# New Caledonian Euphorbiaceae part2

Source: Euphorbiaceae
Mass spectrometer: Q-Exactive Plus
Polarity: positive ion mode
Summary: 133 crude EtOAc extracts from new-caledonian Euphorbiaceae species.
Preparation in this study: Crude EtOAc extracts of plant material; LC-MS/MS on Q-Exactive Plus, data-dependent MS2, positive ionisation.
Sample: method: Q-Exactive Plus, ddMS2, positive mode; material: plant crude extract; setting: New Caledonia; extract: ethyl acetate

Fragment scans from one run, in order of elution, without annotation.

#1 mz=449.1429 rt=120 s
449.141 (100.00)
431.131 (37.08)
64.057 (11.29)
355.116 (8.06)
301.104 (7.99)
387.142 (6.81)
171.026 (6.37)
287.055 (5.97)
369.094 (5.84)
403.136 (3.88)

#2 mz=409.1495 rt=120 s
95.050 (100.00)
267.102 (92.72)
359.112 (90.58)
137.060 (90.04)
239.107 (80.81)
197.096 (68.80)
223.112 (57.62)
295.097 (56.93)
189.055 (55.52)
211.112 (55.13)

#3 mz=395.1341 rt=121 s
243.102 (100.00)
187.039 (97.85)
225.091 (97.22)
147.081 (88.62)
197.097 (87.84)
125.060 (85.84)
215.107 (83.64)
271.096 (76.86)
147.044 (73.39)
137.060 (72.27)

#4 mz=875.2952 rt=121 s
449.142 (100.00)
431.131 (15.56)
450.145 (11.68)
64.003 (4.53)
301.104 (3.09)
387.143 (2.53)
355.116 (2.51)
171.026 (2.30)

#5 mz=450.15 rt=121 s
450.145 (100.00)
431.131 (74.48)
432.134 (42.66)
355.114 (19.75)
301.105 (18.52)
171.027 (17.61)
387.142 (14.98)
369.093 (12.24)
403.136 (11.25)
356.119 (8.47)

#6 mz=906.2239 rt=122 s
63.971 (100.00)
288.043 (58.69)
248.983 (50.10)
316.039 (48.44)
334.048 (45.68)
272.049 (41.85)
499.088 (39.65)
333.042 (39.14)
289.051 (36.57)
332.034 (33.96)

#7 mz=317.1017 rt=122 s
147.044 (100.00)
175.039 (61.57)
165.055 (53.52)
197.096 (32.37)
225.091 (29.93)
153.018 (29.54)
193.050 (27.83)
243.102 (27.08)
201.091 (26.22)
271.097 (26.22)

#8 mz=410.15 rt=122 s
95.050 (100.00)
137.060 (81.01)
267.102 (70.51)
239.106 (64.06)
197.096 (60.50)
177.054 (58.59)
359.112 (58.01)
189.054 (56.88)
223.113 (54.59)
109.065 (51.95)

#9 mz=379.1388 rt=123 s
273.112 (100.00)
177.055 (69.53)
227.107 (64.16)
213.091 (51.56)
255.101 (50.20)
217.050 (41.82)
237.091 (38.18)
137.060 (37.38)
209.096 (35.06)
319.117 (33.30)

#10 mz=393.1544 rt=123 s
147.080 (100.00)
193.086 (76.12)
213.091 (67.92)
231.101 (63.48)
185.096 (56.45)
301.107 (42.04)
121.065 (36.38)
203.107 (34.67)
125.060 (31.69)
153.055 (28.56)

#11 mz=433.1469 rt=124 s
433.146 (100.00)
389.156 (16.22)
390.161 (1.73)
371.145 (1.46)
359.109 (1.42)
99.916 (1.03)
166.946 (0.98)
65.019 (0.86)

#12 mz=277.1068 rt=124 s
147.080 (100.00)
185.096 (77.54)
157.101 (56.10)
193.086 (54.20)
121.065 (46.88)
213.091 (41.72)
97.065 (41.41)
153.055 (40.70)
107.049 (40.50)
79.055 (35.74)

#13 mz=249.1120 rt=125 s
249.112 (100.00)
159.080 (85.11)
187.075 (52.15)
131.086 (35.72)
204.078 (35.16)
189.091 (29.22)
161.096 (26.73)
231.101 (21.18)
129.070 (20.43)
171.080 (18.91)

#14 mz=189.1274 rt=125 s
189.127 (100.00)
119.086 (46.26)
171.117 (41.63)
147.117 (40.06)
161.132 (32.84)
147.080 (26.64)
105.070 (25.95)
133.101 (18.79)
69.034 (18.02)
156.093 (17.40)

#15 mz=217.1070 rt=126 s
155.070 (100.00)
111.044 (66.94)
173.081 (41.48)
83.050 (19.74)
217.107 (19.30)
101.060 (15.44)
55.055 (11.40)
157.011 (8.38)
89.060 (8.26)
127.075 (7.10)

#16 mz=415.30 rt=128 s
114.091 (100.00)
228.159 (23.54)
115.095 (10.43)
245.185 (6.82)
229.162 (6.09)
341.241 (5.99)
227.175 (5.25)
132.102 (4.88)
96.081 (4.40)
209.165 (3.35)

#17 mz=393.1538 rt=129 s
147.080 (100.00)
185.096 (78.27)
213.091 (62.99)
125.060 (61.47)
193.086 (59.18)
121.065 (56.49)
137.060 (50.00)
231.101 (45.14)
157.101 (41.60)
97.065 (38.62)

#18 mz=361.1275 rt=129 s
213.091 (100.00)
361.127 (97.22)
137.060 (90.58)
315.122 (81.88)
231.101 (77.34)
109.065 (73.63)
207.065 (72.61)
297.112 (72.17)
147.080 (62.30)
185.096 (57.37)

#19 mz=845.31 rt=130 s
434.149 (100.00)
433.146 (91.31)
435.152 (27.69)
379.096 (3.62)
135.023 (2.30)

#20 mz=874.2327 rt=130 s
391.046 (100.00)
409.057 (74.46)
347.057 (61.47)
333.041 (59.67)
483.095 (56.64)
63.891 (54.74)
328.039 (44.53)
329.046 (43.26)
373.036 (38.55)
300.043 (35.84)

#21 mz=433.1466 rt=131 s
433.147 (100.00)
112.870 (1.81)
367.819 (1.73)
167.877 (1.56)

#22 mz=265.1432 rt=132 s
109.065 (100.00)
265.143 (38.13)
69.070 (26.54)
141.054 (25.90)
111.080 (19.45)
123.081 (16.78)
142.950 (15.97)
233.116 (15.59)
187.112 (15.39)
127.075 (11.71)

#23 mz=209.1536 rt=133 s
165.127 (100.00)
209.153 (16.11)
203.938 (15.83)
121.101 (14.75)
123.081 (12.26)
69.034 (10.52)
151.111 (10.36)
81.034 (10.12)
109.065 (9.33)
107.086 (9.02)

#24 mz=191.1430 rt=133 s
191.143 (100.00)
173.132 (19.41)
107.086 (17.07)
69.034 (14.56)
83.050 (13.27)
135.080 (12.66)
121.101 (10.43)
133.101 (10.17)
131.086 (8.45)
158.109 (6.45)

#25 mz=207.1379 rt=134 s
163.112 (100.00)
121.065 (42.94)
133.065 (24.80)
69.034 (21.84)
207.138 (12.30)
123.081 (11.41)
55.055 (10.05)
164.115 (8.54)
135.081 (6.06)
189.128 (5.11)

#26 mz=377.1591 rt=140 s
359.149 (100.00)
299.127 (88.23)
327.122 (82.91)
59.050 (63.53)
377.159 (60.74)
155.070 (57.42)
109.065 (42.63)
262.083 (39.06)
123.044 (38.65)
137.060 (34.25)

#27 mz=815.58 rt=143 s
815.580 (100.00)
641.307 (0.73)
508.922 (0.57)

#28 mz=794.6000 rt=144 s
114.092 (100.00)
209.166 (57.81)
322.249 (42.53)
228.160 (38.43)
323.254 (36.47)
210.169 (25.20)
436.338 (23.97)
96.082 (22.08)
226.192 (19.82)
341.243 (19.62)

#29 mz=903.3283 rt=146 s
463.159 (100.00)
445.148 (25.54)
464.162 (12.74)
355.116 (7.26)
185.043 (5.37)
401.162 (3.83)
63.931 (3.66)
446.150 (2.39)
301.105 (2.11)
417.152 (2.08)

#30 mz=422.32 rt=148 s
114.092 (100.00)
209.166 (16.32)
228.160 (10.04)
96.082 (9.69)
115.095 (7.46)
69.071 (6.80)
359.113 (6.24)
322.250 (6.14)
227.176 (4.69)
226.193 (3.92)

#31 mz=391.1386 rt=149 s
359.113 (100.00)
189.055 (69.82)
149.023 (58.25)
63.997 (54.25)
83.013 (44.53)
177.054 (31.96)
267.101 (30.08)
97.029 (29.17)
109.065 (28.78)
239.106 (28.15)

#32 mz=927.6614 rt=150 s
927.661 (100.00)

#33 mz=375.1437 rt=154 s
189.091 (100.00)
127.039 (81.45)
157.065 (76.27)
173.060 (75.24)
251.107 (58.25)
95.013 (57.32)
201.054 (55.27)
223.112 (48.75)
99.044 (44.65)
241.122 (44.14)

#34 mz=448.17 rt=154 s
448.166 (100.00)
403.173 (41.82)
404.177 (15.76)
371.147 (14.20)
114.092 (10.88)
415.137 (8.36)
385.161 (3.18)
372.149 (2.83)
287.056 (2.02)
229.974 (1.69)

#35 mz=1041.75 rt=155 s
1041.748 (100.00)
1040.746 (89.11)

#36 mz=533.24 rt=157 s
153.018 (100.00)
147.044 (41.75)
114.091 (24.29)
197.096 (5.56)
154.021 (4.45)
228.160 (4.43)
209.165 (4.21)
213.091 (3.79)
185.096 (3.27)
157.101 (3.13)

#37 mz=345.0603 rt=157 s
313.034 (100.00)
330.037 (94.68)
345.060 (73.19)
114.092 (19.82)
285.039 (13.64)
314.040 (13.12)
315.013 (11.80)
331.039 (6.03)
329.029 (4.50)
312.026 (3.27)

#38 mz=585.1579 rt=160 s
63.977 (100.00)
585.154 (33.64)
371.144 (32.25)
379.100 (30.57)
383.110 (28.22)
415.136 (21.70)
114.091 (10.61)
153.018 (9.86)
180.096 (5.85)

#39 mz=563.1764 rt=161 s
153.018 (100.00)
177.055 (17.07)
152.034 (13.46)
64.003 (6.91)
154.022 (3.80)
147.080 (3.70)
145.029 (2.90)
193.086 (2.50)
137.059 (2.46)
185.096 (2.45)

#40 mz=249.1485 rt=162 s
249.148 (100.00)
203.143 (69.24)
107.086 (52.64)
161.096 (50.44)
97.065 (37.04)
175.112 (36.94)
145.101 (35.50)
175.148 (23.08)
63.999 (22.45)
95.086 (20.04)

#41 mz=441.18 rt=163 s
114.091 (100.00)
228.159 (34.79)
245.185 (9.63)
227.175 (9.27)
341.243 (8.95)
209.164 (6.74)
340.259 (5.35)
96.081 (4.76)
132.102 (4.48)
113.108 (3.43)

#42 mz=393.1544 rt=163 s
251.106 (100.00)
361.128 (97.07)
161.060 (96.39)
189.054 (87.01)
223.112 (86.13)
137.059 (72.07)
114.091 (71.19)
149.023 (70.80)
95.050 (67.29)
145.065 (63.04)

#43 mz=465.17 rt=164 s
465.172 (100.00)
447.162 (74.66)
357.131 (29.37)
114.091 (19.24)
153.019 (13.46)
185.042 (12.02)
448.166 (6.42)
403.177 (6.11)
447.219 (5.69)
419.168 (5.18)

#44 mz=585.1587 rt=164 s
415.137 (100.00)
585.159 (80.96)
383.110 (62.01)
153.018 (44.63)
371.146 (22.91)
114.091 (15.81)
433.145 (14.15)
415.084 (7.12)
416.141 (5.57)
154.022 (4.81)

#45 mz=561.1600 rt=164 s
147.080 (100.00)
153.018 (99.02)
213.091 (61.72)
185.096 (59.42)
251.107 (55.96)
137.060 (52.73)
121.065 (48.10)
173.060 (47.12)
193.086 (46.63)
223.111 (43.75)

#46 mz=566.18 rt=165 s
153.018 (100.00)
154.021 (42.90)
155.023 (26.22)
147.080 (3.56)
143.034 (2.44)
156.026 (2.10)

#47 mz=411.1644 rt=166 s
147.080 (100.00)
213.091 (64.89)
193.086 (63.13)
185.096 (61.77)
231.101 (58.59)
137.060 (50.34)
125.060 (45.29)
95.050 (43.75)
121.065 (43.43)
203.106 (37.67)

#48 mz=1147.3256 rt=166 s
585.157 (100.00)
415.136 (37.23)
383.110 (12.60)
586.161 (10.83)
371.146 (5.93)
416.140 (3.55)
153.018 (3.16)
433.147 (2.79)

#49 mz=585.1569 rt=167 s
415.136 (100.00)
585.158 (98.24)
383.111 (38.94)
153.019 (26.29)
433.146 (20.17)
371.144 (7.56)
271.131 (6.82)
416.139 (5.99)
541.166 (5.48)
231.125 (5.01)

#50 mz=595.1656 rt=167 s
153.018 (100.00)
147.080 (40.67)
137.060 (26.49)
145.064 (26.49)
185.096 (25.85)
95.049 (23.35)
213.091 (23.06)
105.070 (20.06)
251.106 (18.57)
193.086 (18.36)

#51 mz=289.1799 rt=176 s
161.096 (100.00)
187.112 (80.91)
147.080 (58.25)
253.158 (30.59)
211.111 (30.27)
173.095 (27.32)
185.096 (22.08)
197.096 (21.96)
171.080 (17.94)
159.080 (16.14)

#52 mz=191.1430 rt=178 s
191.143 (100.00)
135.080 (85.50)
109.101 (84.03)
173.132 (57.91)
133.101 (48.22)
131.085 (48.19)
107.086 (32.50)
121.101 (30.69)
109.065 (22.80)
149.133 (19.64)

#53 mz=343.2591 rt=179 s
114.091 (100.00)
228.159 (17.08)
153.018 (13.02)
132.102 (9.20)
245.186 (6.98)
98.097 (6.62)
227.175 (5.55)
211.180 (3.11)
113.107 (2.81)

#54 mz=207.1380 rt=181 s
163.112 (100.00)
121.065 (44.24)
133.065 (25.22)
69.034 (22.47)
207.138 (10.85)
123.081 (10.74)
55.055 (9.16)
135.080 (7.44)
164.115 (7.17)
184.969 (4.89)

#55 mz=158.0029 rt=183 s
125.003 (100.00)
106.992 (97.85)
97.008 (32.50)
128.951 (25.85)
55.935 (21.39)
78.997 (18.99)
135.945 (12.99)
115.964 (9.07)
146.961 (6.69)
107.951 (4.34)

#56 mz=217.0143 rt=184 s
157.011 (100.00)
61.011 (12.21)
161.096 (6.06)
139.000 (5.01)
155.070 (4.16)
157.101 (4.12)
199.148 (4.10)
159.116 (3.99)
64.965 (3.52)
133.101 (3.34)

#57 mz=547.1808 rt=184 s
137.023 (100.00)
153.018 (23.94)
138.027 (2.40)
215.143 (2.11)

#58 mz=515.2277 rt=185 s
147.044 (100.00)
137.023 (96.78)
133.065 (71.24)
189.127 (18.21)
114.091 (6.88)
153.018 (5.58)
466.332 (5.11)
69.034 (4.87)
119.085 (4.37)
276.716 (4.30)

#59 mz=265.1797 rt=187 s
265.179 (100.00)
133.101 (40.67)
201.163 (28.34)
119.085 (20.40)
247.168 (19.70)
95.086 (19.19)
145.101 (11.02)
142.950 (10.86)
159.116 (10.77)
121.101 (10.45)

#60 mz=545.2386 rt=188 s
177.055 (100.00)
133.064 (63.09)
153.018 (33.94)
167.034 (22.35)
145.028 (21.13)
189.127 (11.18)
114.091 (7.84)
324.676 (6.16)
371.251 (5.99)
179.076 (5.85)
